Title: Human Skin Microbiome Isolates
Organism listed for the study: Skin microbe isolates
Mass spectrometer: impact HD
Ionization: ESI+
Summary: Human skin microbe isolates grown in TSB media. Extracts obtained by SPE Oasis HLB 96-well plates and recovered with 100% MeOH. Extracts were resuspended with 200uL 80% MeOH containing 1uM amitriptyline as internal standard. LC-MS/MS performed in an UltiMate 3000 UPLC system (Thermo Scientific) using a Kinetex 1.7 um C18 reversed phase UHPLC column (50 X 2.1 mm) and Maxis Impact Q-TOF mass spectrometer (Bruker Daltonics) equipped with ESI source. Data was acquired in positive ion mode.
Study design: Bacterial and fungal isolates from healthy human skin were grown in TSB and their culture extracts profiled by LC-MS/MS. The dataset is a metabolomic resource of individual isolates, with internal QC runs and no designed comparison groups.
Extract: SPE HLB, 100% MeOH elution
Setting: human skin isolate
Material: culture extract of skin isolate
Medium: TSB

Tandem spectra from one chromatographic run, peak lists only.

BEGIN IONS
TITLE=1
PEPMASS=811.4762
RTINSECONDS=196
155.0613 52
169.1147 49
197.1115 46
226.1403 48
254.1370 133
263.1266 210
325.2143 140
353.2104 211
360.1840 999
361.1870 219
424.2867 141
452.2824 191
453.2855 50
811.4750 71
END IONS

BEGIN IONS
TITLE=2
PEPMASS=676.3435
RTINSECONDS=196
70.0361 91
104.0276 71
120.0572 93
166.0668 105
181.0792 61
201.0893 62
217.1180 92
226.1404 140
245.1145 69
263.1263 999
264.1293 180
326.1620 61
376.1618 155
676.3420 113
END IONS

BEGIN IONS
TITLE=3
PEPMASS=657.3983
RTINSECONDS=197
70.0359 41
116.0471 41
169.1143 41
171.1306 89
197.1115 58
199.1275 142
263.1265 536
264.1298 85
360.1839 999
361.1871 240
END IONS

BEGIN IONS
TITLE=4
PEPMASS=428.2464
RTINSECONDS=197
70.0359 394
169.1145 314
171.0939 255
197.1114 508
199.0910 430
263.1263 796
280.1539 207
296.1861 448
298.1654 999
299.1676 183
360.1838 287
369.2418 231
397.2381 889
398.2413 228
END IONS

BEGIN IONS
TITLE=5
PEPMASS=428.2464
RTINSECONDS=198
70.0360 419
169.1145 313
171.0940 266
197.1116 488
199.0909 445
263.1262 783
280.1543 226
296.1860 443
298.1655 999
299.1686 178
360.1834 278
369.2425 235
397.2382 905
398.2407 235
END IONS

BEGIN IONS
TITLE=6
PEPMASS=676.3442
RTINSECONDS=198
120.0573 148
166.0671 120
189.0696 378
226.1402 137
263.1264 999
264.1296 177
273.1479 136
347.1996 145
375.1955 310
376.1623 155
460.2878 403
461.2910 127
488.2829 377
676.3481 122
END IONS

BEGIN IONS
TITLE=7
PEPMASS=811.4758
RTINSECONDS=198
155.0613 64
169.1146 51
197.1115 49
226.1404 54
254.1369 141
263.1268 230
325.2143 145
353.2105 214
354.2135 46
360.1838 999
361.1868 223
424.2867 144
452.2820 179
811.4738 61
END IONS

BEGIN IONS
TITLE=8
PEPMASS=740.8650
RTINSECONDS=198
70.0359 62
166.0669 94
185.0743 98
217.1180 209
226.1402 144
233.0810 165
245.1146 119
261.0775 87
263.1263 999
264.1295 182
610.8197 118
611.3220 97
714.3850 134
715.3875 63
END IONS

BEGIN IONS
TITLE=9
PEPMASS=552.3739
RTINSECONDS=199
70.0360 87
86.0692 56
183.1311 374
184.1343 50
211.1282 489
212.1313 73
229.1399 999
230.1429 147
306.2074 40
324.2185 99
342.2300 52
552.3738 88
END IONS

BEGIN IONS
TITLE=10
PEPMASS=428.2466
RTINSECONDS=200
70.0360 412
169.1147 345
171.0940 267
197.1113 512
199.0908 465
263.1261 799
280.1539 215
296.1856 437
298.1652 999
299.1686 196
360.1827 265
369.2427 203
397.2379 903
398.2407 208
END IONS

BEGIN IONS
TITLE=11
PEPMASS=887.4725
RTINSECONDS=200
183.1313 86
211.1282 73
233.1139 76
252.1210 72
261.1107 93
337.2148 344
365.2106 458
366.2133 94
383.2221 72
480.2781 534
481.2813 133
627.3502 105
772.4052 138
887.4713 999
END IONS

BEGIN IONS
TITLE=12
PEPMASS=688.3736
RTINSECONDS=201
70.0361 110
116.0465 222
169.1145 999
197.1114 254
338.1258 638
339.1283 116
409.2022 583
410.2059 140
437.1977 828
438.2014 200
550.2850 182
568.3329 168
568.8333 120
573.3129 143
END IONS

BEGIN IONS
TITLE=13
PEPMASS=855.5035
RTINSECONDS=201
197.1116 68
263.1266 193
296.1858 77
298.1657 198
360.1838 999
361.1871 216
369.2421 64
397.2383 362
398.2410 79
468.3146 72
478.2993 64
496.3097 344
497.3124 95
855.5007 138
END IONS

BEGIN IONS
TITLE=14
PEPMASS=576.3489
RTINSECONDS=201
86.0692 348
155.0610 155
183.1310 321
211.1281 215
231.1556 489
342.1946 169
390.7228 443
391.2243 237
404.7204 999
405.2218 537
447.2665 261
447.7685 179
461.2653 291
461.7655 170
END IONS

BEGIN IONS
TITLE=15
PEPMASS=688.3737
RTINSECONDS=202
116.0466 225
169.1145 999
170.1176 115
197.1113 230
338.1260 608
339.1295 113
409.2021 568
410.2051 129
437.1981 752
438.2007 188
550.2852 166
568.3322 147
568.8342 109
573.3127 133
END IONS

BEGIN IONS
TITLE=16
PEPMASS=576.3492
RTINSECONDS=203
70.0358 180
86.0694 368
183.1313 301
211.1282 219
231.1554 484
342.1945 172
390.7228 441
391.2251 234
404.7205 999
405.2220 525
405.7234 167
447.2662 302
447.7679 176
461.2650 306
END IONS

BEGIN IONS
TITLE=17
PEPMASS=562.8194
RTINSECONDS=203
70.0363 171
120.0572 218
171.1302 579
199.0906 263
199.1273 511
217.1182 171
227.0877 350
245.1004 999
342.1725 393
344.1732 363
427.2664 190
455.2609 419
472.2882 219
555.3283 149
END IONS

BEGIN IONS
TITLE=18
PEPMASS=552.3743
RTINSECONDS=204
70.0360 141
86.0693 80
183.1312 436
184.1344 56
211.1280 508
212.1311 71
229.1398 999
230.1429 150
244.1156 41
324.2185 85
342.2300 51
552.3729 66
END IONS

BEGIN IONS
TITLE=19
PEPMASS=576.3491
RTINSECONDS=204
70.0361 235
86.0695 415
155.0614 163
183.1309 341
211.1279 240
231.1556 522
342.1949 180
390.7224 461
391.2239 235
404.7202 999
405.2223 494
447.2659 270
447.7677 159
461.2648 268
END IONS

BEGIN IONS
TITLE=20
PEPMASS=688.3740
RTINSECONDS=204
70.0361 232
116.0466 329
120.0577 175
169.1145 999
183.1319 176
197.1112 303
229.1398 365
263.1266 276
338.1259 607
360.1857 153
409.2020 524
437.1983 749
438.2002 187
550.2852 165
END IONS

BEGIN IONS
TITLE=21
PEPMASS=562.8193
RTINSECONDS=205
70.0358 317
86.0697 201
120.0572 369
171.1303 576
199.0915 214
199.1271 632
217.1176 286
227.0876 333
245.1012 999
246.1027 199
263.1266 300
342.1716 345
344.1743 363
455.2618 488
END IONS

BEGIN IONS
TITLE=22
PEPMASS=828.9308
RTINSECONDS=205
226.1036 181
244.1154 257
323.1625 72
341.1731 999
342.1759 181
395.2222 80
406.2022 73
434.1985 198
526.2678 119
531.2543 78
644.3410 100
645.3438 98
673.3391 234
674.3411 92
END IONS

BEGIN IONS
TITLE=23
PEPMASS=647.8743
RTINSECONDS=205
70.0358 54
183.1314 59
197.1116 59
211.1284 75
263.1262 576
264.1293 89
296.1855 47
312.1821 51
360.1837 999
361.1863 232
440.2457 70
523.2856 79
541.2968 142
542.3005 43
END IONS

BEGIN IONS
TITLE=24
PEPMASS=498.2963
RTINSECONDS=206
86.0693 236
116.0467 821
120.0571 520
171.1301 998
195.0959 277
197.1115 251
199.1273 924
217.1183 354
226.1035 290
227.0876 404
245.1148 451
342.1725 999
427.2655 329
455.2608 609
END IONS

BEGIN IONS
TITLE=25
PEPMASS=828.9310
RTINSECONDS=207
226.1038 171
244.1156 264
323.1616 70
341.1732 999
342.1762 178
406.2031 68
434.1984 202
436.2501 67
526.2677 121
531.2543 85
644.3413 95
645.3437 99
673.3391 229
674.3419 95
END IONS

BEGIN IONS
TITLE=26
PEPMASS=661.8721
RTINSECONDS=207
70.0358 64
86.0693 52
245.0993 999
246.1021 134
263.1268 55
298.1654 111
342.1728 97
360.1836 74
397.2386 182
455.2611 98
496.3089 191
497.3133 62
583.3228 201
584.3260 76
END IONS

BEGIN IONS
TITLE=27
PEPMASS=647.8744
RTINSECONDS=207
70.0362 61
183.1308 83
197.1115 56
211.1283 84
263.1259 626
264.1293 101
296.1858 53
312.1813 43
360.1837 999
361.1864 258
440.2456 57
523.2838 73
541.2962 119
542.2980 47
END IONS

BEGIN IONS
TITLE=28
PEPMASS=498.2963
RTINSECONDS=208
86.0691 310
116.0468 796
120.0571 585
147.0555 311
171.1302 852
195.0957 289
197.1112 448
199.1278 824
217.1180 337
227.0868 390
245.1145 494
342.1713 999
427.2664 305
455.2612 513
END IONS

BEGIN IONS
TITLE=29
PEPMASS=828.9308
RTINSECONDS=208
226.1036 187
244.1153 292
323.1620 71
341.1730 999
342.1756 185
395.2230 74
406.2025 71
434.1981 204
526.2669 126
531.2531 77
644.3401 98
645.3427 98
673.3383 224
674.3415 85
END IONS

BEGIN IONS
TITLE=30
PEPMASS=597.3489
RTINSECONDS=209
86.0695 263
116.0467 653
226.1035 458
227.0876 512
242.1363 223
297.1773 292
298.1658 450
342.1725 522
397.2386 735
455.2618 431
496.3103 999
497.3135 298
583.3228 359
593.3650 268
END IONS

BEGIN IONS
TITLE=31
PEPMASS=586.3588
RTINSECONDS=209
70.0359 191
86.0694 135
110.0466 106
120.0569 122
129.0795 107
169.1141 137
183.1310 396
197.1109 87
211.1283 481
217.1178 86
229.1401 84
245.1075 101
263.1261 999
264.1281 222
END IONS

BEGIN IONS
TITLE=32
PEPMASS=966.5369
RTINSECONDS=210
263.1266 149
360.1840 999
361.1870 224
381.2069 52
409.2028 161
480.2784 50
508.2740 214
509.2771 57
607.3447 90
END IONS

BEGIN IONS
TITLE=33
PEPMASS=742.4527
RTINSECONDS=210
155.0613 462
183.1313 758
211.1281 999
231.1559 314
284.1280 251
302.1392 243
324.2186 449
399.1965 286
441.3020 904
442.3053 253
484.2885 275
512.2841 319
625.3707 326
742.4521 373
END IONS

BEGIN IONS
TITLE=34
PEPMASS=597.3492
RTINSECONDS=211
86.0691 382
116.0467 743
226.1040 529
227.0880 513
242.1358 251
297.1764 304
298.1662 500
342.1728 501
397.2378 753
455.2607 390
496.3100 999
497.3130 298
583.3231 329
593.3666 243
END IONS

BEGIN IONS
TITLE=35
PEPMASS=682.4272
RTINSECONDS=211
86.0693 450
183.1313 467
185.1471 699
211.1283 659
213.1437 342
229.1397 999
231.1556 767
324.2178 276
441.3023 504
461.2661 237
510.8000 628
511.3017 396
567.3433 366
567.8447 270
END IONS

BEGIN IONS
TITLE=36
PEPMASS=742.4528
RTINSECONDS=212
155.0614 511
183.1314 810
189.0694 294
211.1283 999
231.1559 309
284.1270 239
302.1398 261
324.2189 389
399.1965 282
441.3020 845
484.2885 249
512.2837 283
625.3718 302
742.4522 362
END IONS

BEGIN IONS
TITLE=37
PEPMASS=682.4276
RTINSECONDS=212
70.0359 280
86.0692 569
183.1311 525
185.1469 801
211.1282 582
213.1441 410
229.1395 999
231.1556 881
404.7209 290
441.3017 390
461.2658 297
510.8003 683
511.3005 442
567.3435 401
END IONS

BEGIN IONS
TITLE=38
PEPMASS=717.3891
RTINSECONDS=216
169.1143 212
189.0693 138
245.0996 999
310.1303 163
381.2062 287
409.2025 593
410.2059 142
455.2612 156
480.2774 143
508.2734 487
509.2764 148
583.3229 512
584.3268 190
607.3450 136
END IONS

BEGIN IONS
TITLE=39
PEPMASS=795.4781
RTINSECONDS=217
86.0691 639
183.1309 520
189.0694 412
199.0907 425
211.1279 704
227.0881 415
231.1554 937
263.1260 413
280.1535 591
326.1609 451
360.1838 506
393.2424 462
441.3023 612
795.4776 999
END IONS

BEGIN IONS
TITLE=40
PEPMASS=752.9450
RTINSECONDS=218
263.1265 339
264.1299 58
360.1838 999
361.1871 239
638.3518 43
751.4381 56
END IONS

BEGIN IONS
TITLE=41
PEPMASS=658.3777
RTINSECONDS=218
70.0361 118
120.0571 101
211.1282 91
217.1177 83
245.0998 999
246.1034 123
342.1729 228
360.1844 81
427.2647 92
455.2611 212
472.2877 102
583.3227 385
584.3260 145
638.3510 80
END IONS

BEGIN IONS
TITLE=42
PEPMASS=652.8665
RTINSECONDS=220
116.0466 455
169.1145 598
197.1111 254
227.0871 306
245.1035 352
310.1305 436
342.1724 534
381.2061 577
409.2025 999
455.2600 501
508.2737 673
509.2765 258
583.3220 715
584.3266 284
END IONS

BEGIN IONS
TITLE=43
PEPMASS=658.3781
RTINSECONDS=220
70.0360 126
120.0569 116
183.1302 88
211.1278 86
245.0999 999
246.1036 112
263.1264 86
342.1735 218
360.1837 140
455.2609 183
472.2876 98
583.3232 325
584.3251 113
638.3525 82
END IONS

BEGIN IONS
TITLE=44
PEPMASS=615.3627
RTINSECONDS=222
70.0359 351
86.0690 367
116.0463 996
120.0570 613
195.0954 324
211.1281 377
217.1181 376
226.1046 378
227.0880 459
245.1140 482
342.1726 999
427.2657 392
455.2600 648
583.3229 875
END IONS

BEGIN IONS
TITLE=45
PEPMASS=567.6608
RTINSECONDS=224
70.0359 258
86.0694 354
118.0625 163
169.1144 999
183.1306 191
197.1115 281
231.1557 296
241.0683 109
338.1260 422
404.7213 110
409.2026 309
437.1986 330
510.7996 202
511.2995 125
END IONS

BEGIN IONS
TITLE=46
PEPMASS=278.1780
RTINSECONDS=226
91.0276 469
105.0448 533
117.0460 616
155.0648 386
178.0592 321
179.0665 353
191.0679 999
192.0735 269
203.0688 361
204.0760 330
205.0842 544
218.0933 653
233.1176 699
278.1781 292
END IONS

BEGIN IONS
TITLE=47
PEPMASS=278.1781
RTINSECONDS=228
91.0276 488
105.0450 557
117.0461 679
155.0651 402
178.0592 333
179.0667 390
191.0679 999
192.0736 274
203.0688 341
204.0759 366
205.0844 585
218.0933 736
233.1176 666
278.1782 283
END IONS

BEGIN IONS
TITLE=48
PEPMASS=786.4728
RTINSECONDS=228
70.0359 237
86.0693 456
183.1309 574
211.1281 571
231.1552 999
280.1546 287
324.2186 345
360.1837 294
393.2413 452
421.2379 362
441.3024 640
478.2626 445
614.8447 309
615.3450 234
END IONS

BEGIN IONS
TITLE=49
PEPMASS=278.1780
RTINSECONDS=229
91.0274 493
105.0446 600
117.0460 649
129.0468 269
155.0649 392
178.0592 339
179.0665 355
191.0679 999
203.0690 370
204.0761 344
205.0839 560
218.0929 695
233.1176 585
278.1777 264
END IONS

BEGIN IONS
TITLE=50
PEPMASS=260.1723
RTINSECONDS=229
74.0314 455
79.0258 141
81.0417 999
82.0448 93
84.0168 140
95.0609 100
97.0757 99
98.9491 174
102.0294 795
120.0416 749
123.0933 739
124.0964 101
130.9779 114
196.1515 122
END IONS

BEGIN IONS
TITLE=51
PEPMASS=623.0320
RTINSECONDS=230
120.0419 422
189.0695 99
331.9452 123
342.2553 319
393.9632 222
413.9708 139
415.9672 138
455.9831 208
475.9895 214
477.9855 391
540.0039 994
541.0061 98
558.0152 324
623.0316 999
END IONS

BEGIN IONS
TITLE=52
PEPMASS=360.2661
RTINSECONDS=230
87.0283 55
95.0593 118
104.0449 130
118.0627 60
119.0626 60
121.0785 60
123.0928 58
130.0282 84
133.0378 151
133.0795 74
158.0244 161
168.0616 55
184.1877 999
185.1907 122
END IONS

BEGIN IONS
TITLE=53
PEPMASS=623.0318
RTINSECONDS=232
106.0250 181
120.0420 159
189.0696 132
331.9452 130
342.2550 306
393.9644 245
413.9712 143
415.9661 133
455.9822 193
475.9888 226
477.9851 384
540.0041 999
558.0149 325
623.0313 993
END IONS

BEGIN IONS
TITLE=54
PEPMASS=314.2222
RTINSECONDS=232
79.0259 86
81.0415 119
83.0581 159
88.0125 279
93.0439 165
95.0588 178
106.0246 999
107.0622 85
109.0766 287
111.0558 75
121.0779 188
135.0957 254
250.2005 79
296.2086 97
END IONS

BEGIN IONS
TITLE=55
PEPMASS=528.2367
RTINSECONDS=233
136.0540 49
423.2079 264
424.2112 69
497.2188 57
497.7204 39
506.2244 119
506.7258 62
513.2308 40
514.2347 47
514.7424 49
519.2316 174
519.7325 131
520.2335 57
528.2369 999
END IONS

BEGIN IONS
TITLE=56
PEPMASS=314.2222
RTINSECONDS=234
81.0425 357
93.0440 158
95.0584 447
106.0248 999
107.0611 216
109.0767 590
119.0613 132
121.0786 161
135.0943 153
154.1400 185
169.1393 463
200.1461 279
234.9992 135
312.1397 207
END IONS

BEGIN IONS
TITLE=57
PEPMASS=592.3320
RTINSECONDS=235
86.0326 60
86.0687 51
90.0282 469
109.0767 51
120.0571 69
129.0803 51
135.0950 48
171.0576 94
189.0699 256
205.1788 61
223.1904 91
312.2425 999
313.2455 234
318.1369 50
END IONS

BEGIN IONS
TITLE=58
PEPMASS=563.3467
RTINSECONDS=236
131.0623 220
136.0908 182
143.0628 236
145.0793 224
155.0645 171
157.0813 190
182.0986 999
183.1009 242
209.1157 328
223.1324 364
234.0993 191
251.1290 500
432.2463 182
563.3514 235
END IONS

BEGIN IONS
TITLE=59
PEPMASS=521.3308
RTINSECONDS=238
136.0534 205
157.0405 89
165.0351 105
182.0629 221
184.1879 999
185.1917 162
188.0528 135
216.0498 75
233.0779 137
262.0583 97
275.0898 228
279.0869 62
519.3219 72
521.3359 59
END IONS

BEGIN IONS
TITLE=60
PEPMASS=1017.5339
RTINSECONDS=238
120.0569 233
182.0984 270
263.1266 242
648.3097 266
671.2698 211
981.5219 208
982.4990 308
983.4818 495
984.4850 214
999.5176 259
1000.5099 682
1001.4974 390
1002.5061 205
1017.5313 999
END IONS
